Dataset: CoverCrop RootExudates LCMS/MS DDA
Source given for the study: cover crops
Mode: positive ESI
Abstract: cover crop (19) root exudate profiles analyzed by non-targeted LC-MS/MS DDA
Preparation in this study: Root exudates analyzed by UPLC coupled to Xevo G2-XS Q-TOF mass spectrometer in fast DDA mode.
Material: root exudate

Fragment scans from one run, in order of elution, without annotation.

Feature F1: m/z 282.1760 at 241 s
top (>70%)	112.113
mid (10-30%)	111.081; 153.092
low (<10%)	83.087; 113.116; 125.095; 200.130

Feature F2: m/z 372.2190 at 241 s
top (>70%)	114.092; 228.159
high (30-70%)	210.149
mid (10-30%)	112.111; 112.120; 168.065; 182.154; 245.188
low (<10%)	100.109; 100.115; 111.043; 128.070; 211.155; 227.175; 229.164; 262.109; 355.129; 355.214

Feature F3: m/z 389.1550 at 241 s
top (>70%)	232.096; 284.128
high (30-70%)	112.114; 330.130
mid (10-30%)	114.094; 187.079; 190.088; 208.101; 235.114; 236.094; 278.224; 278.238; 279.208; 289.250; 308.155; 312.119; 312.131; 331.137

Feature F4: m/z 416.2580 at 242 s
top (>70%)	262.192; 398.278
high (30-70%)	208.134; 297.231; 398.219; 416.261
mid (10-30%)	112.112; 126.056; 160.073; 172.077; 279.212; 279.224; 371.126; 380.202; 380.216; 381.212; 398.196; 398.242

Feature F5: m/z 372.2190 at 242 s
top (>70%)	114.092; 210.149; 228.161
high (30-70%)	112.113; 168.067
mid (10-30%)	112.119; 168.060; 182.154; 245.185; 262.109; 355.141
low (<10%)	111.041; 111.050; 128.066; 135.089; 211.155; 355.127; 372.215

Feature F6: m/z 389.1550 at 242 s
top (>70%)	232.104; 279.207
high (30-70%)	112.113; 176.071; 187.081; 232.093; 235.106; 253.122; 277.232; 283.156; 284.121; 284.134; 291.213; 307.131; 312.133; 330.156
mid (10-30%)	285.124; 330.132

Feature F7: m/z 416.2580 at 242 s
top (>70%)	126.058; 208.134; 262.193
high (30-70%)	297.226; 380.204; 398.216; 398.279; 416.256
mid (10-30%)	112.114; 172.073; 248.179; 263.195; 276.175; 279.227; 313.093; 381.208; 398.245; 399.217

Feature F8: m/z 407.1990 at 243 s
top (>70%)	112.114
high (30-70%)	136.075; 187.111; 207.061; 234.113; 249.158; 278.231; 281.128; 291.105; 319.166; 389.177; 390.174
mid (10-30%)	115.085; 127.037; 151.074; 155.132; 235.114; 390.280

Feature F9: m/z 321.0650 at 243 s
top (>70%)	112.113
high (30-70%)	100.111
mid (10-30%)	83.090; 98.071; 109.104; 111.080; 111.087; 113.115; 114.095; 193.141; 210.184; 222.158; 239.139; 240.159; 303.244
low (<10%)	135.088; 239.128; 303.179

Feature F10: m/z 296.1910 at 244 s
top (>70%)	112.113
mid (10-30%)	114.092; 167.107
low (<10%)	83.087; 93.072; 107.087; 113.115; 126.128; 139.113; 178.119; 188.063; 196.135; 278.207; 278.224

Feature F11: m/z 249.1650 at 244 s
top (>70%)	167.119
high (30-70%)	69.044; 151.124
mid (10-30%)	69.049; 121.077; 149.071
low (<10%)	81.070; 122.062; 139.052; 145.018; 149.115; 152.130; 163.145; 167.086; 168.124; 168.142

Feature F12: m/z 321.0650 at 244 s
top (>70%)	100.113; 112.114
mid (10-30%)	91.052; 111.079; 111.088; 113.117; 114.092; 123.055; 141.068; 147.088; 192.120; 193.133; 222.114; 222.155; 239.107; 239.149; 303.249; 304.190

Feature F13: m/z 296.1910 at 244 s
top (>70%)	112.112
mid (10-30%)	114.088; 114.095
low (<10%)	79.057; 83.085; 96.083; 108.084; 113.113; 113.120; 121.099; 150.095; 164.144; 167.105; 168.064; 178.124; 196.064; 196.137; 278.205

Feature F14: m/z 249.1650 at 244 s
top (>70%)	167.120
high (30-70%)	69.046; 151.124
mid (10-30%)	149.071; 167.090
low (<10%)	81.068; 81.074; 121.076; 122.058; 133.102; 139.051; 145.023; 151.051; 168.121; 168.142; 176.152; 204.176; 232.171

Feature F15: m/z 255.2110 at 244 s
top (>70%)	156.137
mid (10-30%)	128.066; 139.121; 157.145; 173.163
low (<10%)	70.069; 93.070; 95.088; 112.110; 114.096; 121.096; 121.106; 130.068; 138.090; 145.076; 172.080; 173.174; 174.090

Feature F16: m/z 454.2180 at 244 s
top (>70%)	112.112
high (30-70%)	172.133; 316.175
mid (10-30%)	145.051; 187.063; 298.166; 317.181
low (<10%)	90.059; 113.115; 114.090; 127.038; 152.110; 187.055; 198.085; 280.152; 280.162; 341.246; 436.240

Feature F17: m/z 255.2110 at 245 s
top (>70%)	156.140
mid (10-30%)	70.065; 91.056; 107.052; 110.097; 112.112; 114.104; 121.102; 173.075; 174.100; 238.134
low (<10%)	114.093; 123.087; 132.085; 173.130; 174.089; 176.121; 195.159

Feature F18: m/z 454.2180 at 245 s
top (>70%)	112.113; 316.177
mid (10-30%)	172.133; 436.230
low (<10%)	113.115; 114.091; 127.038; 127.047; 145.050; 172.141; 187.059; 216.085; 234.100; 280.152; 298.154; 298.165; 317.178; 436.196

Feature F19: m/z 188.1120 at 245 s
top (>70%)	160.113
mid (10-30%)	132.083; 146.096; 161.118; 186.129
low (<10%)	91.055; 115.054; 116.058; 117.069; 128.068; 130.067; 131.071; 144.087; 145.085; 145.091; 147.112; 148.113; 171.107

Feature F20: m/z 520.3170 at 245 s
top (>70%)	375.143
high (30-70%)	112.112; 114.088; 415.885; 502.300

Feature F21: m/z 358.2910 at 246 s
top (>70%)	276.245
high (30-70%)	165.140
mid (10-30%)	112.111; 165.133; 177.139; 194.169
low (<10%)	83.059; 107.086; 114.093; 148.077; 193.120; 205.102; 225.158; 247.217; 250.159; 259.218; 276.098; 277.244

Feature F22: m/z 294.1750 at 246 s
top (>70%)	112.112
mid (10-30%)	123.081; 165.090; 213.124
low (<10%)	83.083; 93.071; 107.049; 119.083; 119.092; 125.063; 126.060; 137.100; 138.089; 194.119; 212.117; 213.067; 249.196; 258.197

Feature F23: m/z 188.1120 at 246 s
top (>70%)	160.113
mid (10-30%)	91.057; 115.052; 130.069; 144.081; 145.090; 146.101
low (<10%)	105.071; 115.060; 128.060; 132.079; 145.077; 147.105; 172.076; 172.112; 173.101; 173.118; 186.142

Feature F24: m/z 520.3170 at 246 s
top (>70%)	375.136
high (30-70%)	86.100; 112.109; 126.128; 145.054; 160.078; 177.058; 247.083; 265.113; 298.163; 332.142; 375.151; 387.140; 405.246; 441.331; 459.153; 485.305; 496.731

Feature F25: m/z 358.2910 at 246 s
top (>70%)	276.244
high (30-70%)	112.113; 165.138
mid (10-30%)	165.149; 177.141; 194.166; 277.244
low (<10%)	83.089; 95.059; 114.092; 143.081; 166.140; 177.134; 194.177; 259.221; 276.174; 287.176; 341.233

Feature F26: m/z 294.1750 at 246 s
top (>70%)	112.112
mid (10-30%)	123.081; 165.095
low (<10%)	107.053; 119.086; 139.091; 177.157; 183.103; 195.108; 195.126; 212.129; 213.071; 213.099; 213.116; 213.125; 235.183; 277.197; 294.172

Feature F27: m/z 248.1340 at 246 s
top (>70%)	112.113; 120.081
mid (10-30%)	83.086; 91.055; 103.054; 131.048
low (<10%)	55.055; 107.048; 113.119; 121.089; 123.071; 131.054; 148.075; 166.085

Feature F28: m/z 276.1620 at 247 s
top (>70%)	194.118
high (30-70%)	176.107; 205.170
mid (10-30%)	123.093
low (<10%)	121.029; 148.114; 177.109; 195.113; 195.123

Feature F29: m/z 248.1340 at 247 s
top (>70%)	112.113; 120.081
mid (10-30%)	83.086; 91.055; 103.055
low (<10%)	55.054; 107.049; 121.083; 131.049; 148.078; 166.088

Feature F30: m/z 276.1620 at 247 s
top (>70%)	194.118
mid (10-30%)	123.092; 176.107; 195.119; 205.170
low (<10%)	106.066; 121.029; 132.081; 148.115

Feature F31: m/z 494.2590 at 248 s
top (>70%)	380.254
mid (10-30%)	381.260
low (<10%)	112.121; 118.062; 118.070; 119.065; 119.073; 120.079; 149.023; 164.068; 164.081; 182.087; 183.085; 251.091; 366.229; 366.244; 417.227; 476.294

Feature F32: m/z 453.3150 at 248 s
top (>70%)	435.334
high (30-70%)	322.250
mid (10-30%)	209.166; 436.336
low (<10%)	112.116; 114.093; 210.154; 210.173; 226.192; 228.160; 323.251; 340.260

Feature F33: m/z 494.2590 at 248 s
top (>70%)	380.254
mid (10-30%)	112.111; 182.089; 381.255
low (<10%)	112.119; 114.099; 118.073; 136.077; 149.025; 183.088; 241.120; 295.175; 337.147; 365.137; 366.239; 412.195; 458.226; 463.728

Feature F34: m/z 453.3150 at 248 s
top (>70%)	435.333
high (30-70%)	322.250
mid (10-30%)	114.092; 209.166; 436.338
low (<10%)	112.113; 226.197; 228.156; 228.168; 323.252; 340.263

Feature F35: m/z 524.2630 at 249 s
top (>70%)	362.233
mid (10-30%)	314.213; 363.235
low (<10%)	112.114; 214.122; 232.134; 252.200; 344.222; 345.224; 414.251

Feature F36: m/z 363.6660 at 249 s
top (>70%)	112.109; 112.116; 114.093; 136.076
high (30-70%)	119.051; 133.103; 135.070; 146.061; 180.139; 194.115; 201.095; 201.106; 203.058; 254.127; 261.107; 320.171; 346.189; 347.236

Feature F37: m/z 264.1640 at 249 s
top (>70%)	122.098
high (30-70%)	118.066; 165.103; 182.120
mid (10-30%)	137.108; 183.113
low (<10%)	91.052; 107.077; 111.090; 120.083; 123.101; 149.013; 149.025; 149.090; 157.112; 204.173; 204.191; 247.191

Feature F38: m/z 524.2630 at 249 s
top (>70%)	362.233
mid (10-30%)	314.214; 363.237
low (<10%)	232.137; 252.195; 315.217; 344.224; 414.254

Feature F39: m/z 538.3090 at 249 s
top (>70%)	241.123
mid (10-30%)	242.127
low (<10%)	538.310

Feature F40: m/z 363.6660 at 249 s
top (>70%)	112.112
high (30-70%)	114.092; 201.098; 261.105
mid (10-30%)	91.059; 133.103; 159.032; 172.131; 184.115; 191.116; 194.117; 210.153; 217.079; 261.097; 282.174; 319.149; 347.233; 347.248

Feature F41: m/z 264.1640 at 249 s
top (>70%)	122.097
high (30-70%)	118.065; 118.071; 149.025; 165.103; 182.118
mid (10-30%)	103.057; 119.072; 120.081; 121.034; 136.080; 137.110; 247.182
low (<10%)	91.057; 164.069; 183.121; 204.144; 207.068

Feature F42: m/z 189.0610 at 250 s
top (>70%)	128.062; 160.052
high (30-70%)	105.070; 107.047; 115.056; 127.055; 131.048; 132.057; 133.067; 145.066; 146.074; 174.069
mid (10-30%)	91.055; 129.067; 131.055; 152.061; 161.061; 174.077

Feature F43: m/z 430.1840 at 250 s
top (>70%)	110.072
mid (10-30%)	157.049; 269.160; 299.118
low (<10%)	99.009; 111.074; 112.115; 156.075; 156.086; 223.156; 251.145; 251.160; 269.170; 271.118

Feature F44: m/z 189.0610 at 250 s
top (>70%)	128.063; 131.049; 133.064; 160.053
high (30-70%)	91.056; 105.071; 107.049; 115.053; 132.057; 145.067; 146.070; 174.067
mid (10-30%)	127.052; 127.059; 131.058; 132.067; 152.067; 160.061

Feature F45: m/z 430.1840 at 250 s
top (>70%)	110.072
mid (10-30%)	269.159
low (<10%)	99.011; 105.035; 111.075; 112.112; 114.092; 156.075; 157.046; 157.052; 223.155; 251.154; 299.117; 319.254

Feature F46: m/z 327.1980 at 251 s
top (>70%)	112.113
high (30-70%)	198.110
mid (10-30%)	198.121
low (<10%)	83.087; 100.114; 113.116; 114.093; 116.036; 121.104; 128.074; 156.102; 182.156; 229.062; 245.100; 246.121

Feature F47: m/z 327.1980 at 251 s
top (>70%)	112.114
high (30-70%)	198.113
mid (10-30%)	113.116; 114.092; 116.037
low (<10%)	83.084; 96.077; 100.112; 107.055; 109.108; 166.127; 173.136; 175.092; 202.093; 227.089; 246.120; 270.099; 287.104

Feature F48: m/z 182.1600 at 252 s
top (>70%)	55.055; 83.083; 83.090
high (30-70%)	72.046; 79.022; 100.040; 100.113; 119.014; 127.054; 153.067
mid (10-30%)	101.037; 127.060; 141.074; 154.062; 167.071; 167.086; 168.091; 180.079

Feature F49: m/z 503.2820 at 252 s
top (>70%)	89.060; 133.086
low (<10%)	112.111; 134.089; 177.112; 339.128; 398.281; 473.178; 473.200

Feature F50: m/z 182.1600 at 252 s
top (>70%)	83.085
high (30-70%)	100.113; 127.056; 147.010; 165.071
mid (10-30%)	55.054; 72.047; 81.030; 94.071; 107.100; 109.029; 121.037; 141.066; 153.070; 154.064; 165.021; 167.080
low (<10%)	129.046

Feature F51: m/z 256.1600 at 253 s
top (>70%)	83.087; 128.108
high (30-70%)	74.024; 101.096; 112.114; 156.103; 156.111
mid (10-30%)	95.093; 101.106; 107.051; 120.087; 135.078; 135.086; 173.080; 174.088; 175.091; 180.106; 194.111

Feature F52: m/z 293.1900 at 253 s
top (>70%)	111.056
high (30-70%)	193.135
mid (10-30%)	121.066; 211.144
low (<10%)	83.062; 112.061; 112.113; 131.086; 131.094; 135.078; 149.097; 159.081; 159.091; 177.092; 193.100; 194.115; 194.137; 211.156

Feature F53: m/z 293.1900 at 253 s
top (>70%)	111.056
high (30-70%)	193.135; 211.145
low (<10%)	83.062; 91.056; 112.058; 112.121; 121.065; 131.086; 149.099; 159.079; 177.094; 194.117; 194.140

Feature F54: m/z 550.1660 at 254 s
top (>70%)	135.081; 275.074
high (30-70%)	318.116
mid (10-30%)	130.051; 242.094; 310.075; 421.143; 475.157
low (<10%)	119.050; 136.085; 207.048; 241.087; 276.078; 287.071; 319.121; 422.148; 476.161

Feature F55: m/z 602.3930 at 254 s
top (>70%)	100.112
mid (10-30%)	133.087
low (<10%)	83.084; 101.116; 177.114; 503.306; 602.386

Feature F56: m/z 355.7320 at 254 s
top (>70%)	114.092
mid (10-30%)	112.113; 163.089
low (<10%)	96.081; 100.113; 113.117; 115.095; 155.132; 181.102; 203.077; 203.085; 209.164; 210.147; 227.175; 228.160; 257.126; 275.143; 322.249

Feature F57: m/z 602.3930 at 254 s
top (>70%)	100.113
mid (10-30%)	133.087
low (<10%)	101.123; 177.103; 177.115; 503.305

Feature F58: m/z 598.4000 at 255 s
top (>70%)	580.409
high (30-70%)	227.177; 340.258; 453.346; 581.407
mid (10-30%)	114.092; 228.157; 228.167; 340.271; 341.244; 357.288; 454.326; 454.348; 467.323; 468.322
low (<10%)	354.234; 358.281; 468.296

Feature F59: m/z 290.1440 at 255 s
top (>70%)	112.114
mid (10-30%)	83.088; 114.092; 192.107
low (<10%)	69.072; 81.047; 83.081; 88.116; 113.118; 134.061; 161.063; 191.120; 192.097; 208.135; 208.146; 209.130; 261.078; 290.144

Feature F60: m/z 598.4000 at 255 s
top (>70%)	580.407
high (30-70%)	114.092; 227.178; 228.162; 340.259; 341.246; 453.348; 467.325; 468.318; 581.412
mid (10-30%)	210.150; 341.266; 354.240; 355.219; 357.286; 454.323; 454.347; 581.389

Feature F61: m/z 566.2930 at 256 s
top (>70%)	478.230
mid (10-30%)	112.112; 172.133; 316.177; 404.267; 460.222; 479.233
low (<10%)	127.042; 145.053; 154.129; 172.143; 187.059; 214.145; 442.212; 548.295; 549.400

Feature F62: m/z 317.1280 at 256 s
top (>70%)	259.151
mid (10-30%)	112.113; 135.081; 235.104; 236.126; 236.136; 245.137; 260.153
low (<10%)	135.088; 183.102; 186.089; 190.125; 200.070; 204.087; 228.178; 230.124; 235.124; 299.143

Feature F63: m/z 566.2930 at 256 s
top (>70%)	478.230
mid (10-30%)	112.113; 172.131; 316.178; 404.265; 460.217; 479.233
low (<10%)	127.042; 169.051; 172.142; 177.097; 187.059; 275.080; 405.268; 442.206; 461.219; 508.260; 548.291

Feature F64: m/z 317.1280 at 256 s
top (>70%)	259.153
mid (10-30%)	135.080; 219.150; 235.117; 236.128; 236.174; 245.141; 259.165
low (<10%)	112.110; 112.116; 114.091; 154.127; 189.104; 190.126; 241.139; 258.145; 265.150; 272.199

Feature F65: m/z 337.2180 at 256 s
top (>70%)	255.171
mid (10-30%)	112.113; 137.071; 155.081; 173.092
low (<10%)	95.062; 237.160; 256.174

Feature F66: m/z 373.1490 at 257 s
top (>70%)	133.061
high (30-70%)	241.123
mid (10-30%)	87.056; 147.082
low (<10%)	116.035; 134.064; 242.127

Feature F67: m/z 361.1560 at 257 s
top (>70%)	303.143
mid (10-30%)	231.121; 245.138; 259.117
low (<10%)	112.112; 114.093; 234.151; 261.148; 263.095; 279.134; 289.163; 304.140; 304.153; 317.160

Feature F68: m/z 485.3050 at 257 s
top (>70%)	114.092; 228.161; 341.244
mid (10-30%)	210.149; 227.178; 355.225; 468.316
low (<10%)	112.113; 115.095; 209.164; 224.127; 229.165; 241.159; 245.190; 337.208; 358.273; 467.324; 485.306

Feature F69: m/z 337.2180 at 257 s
top (>70%)	255.171
mid (10-30%)	112.113; 137.072; 155.082; 173.093; 256.172
low (<10%)	95.061; 237.161; 256.183

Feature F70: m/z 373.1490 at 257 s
top (>70%)	133.061
high (30-70%)	241.123
mid (10-30%)	87.056; 147.081
low (<10%)	116.035; 242.126

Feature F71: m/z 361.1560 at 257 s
top (>70%)	303.141
mid (10-30%)	112.114; 231.120; 245.137; 259.115
low (<10%)	114.093; 245.099; 246.141; 261.131; 262.149; 279.144; 280.143; 280.162; 304.147; 317.160

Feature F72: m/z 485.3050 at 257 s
top (>70%)	228.161; 341.244
high (30-70%)	114.093
mid (10-30%)	210.150; 227.177; 241.156; 468.317
low (<10%)	112.110; 224.129; 245.185; 337.213; 340.259; 342.251; 355.222; 358.268; 358.280; 467.326; 485.302

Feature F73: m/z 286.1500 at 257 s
top (>70%)	204.103
mid (10-30%)	118.066; 144.081
low (<10%)	205.105

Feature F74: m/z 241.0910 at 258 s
top (>70%)	147.044; 147.080; 171.081; 211.076; 226.099
high (30-70%)	91.053; 107.051; 119.048; 119.085; 128.062; 157.067; 165.070; 172.086; 180.095; 183.081; 198.106; 208.091; 212.084
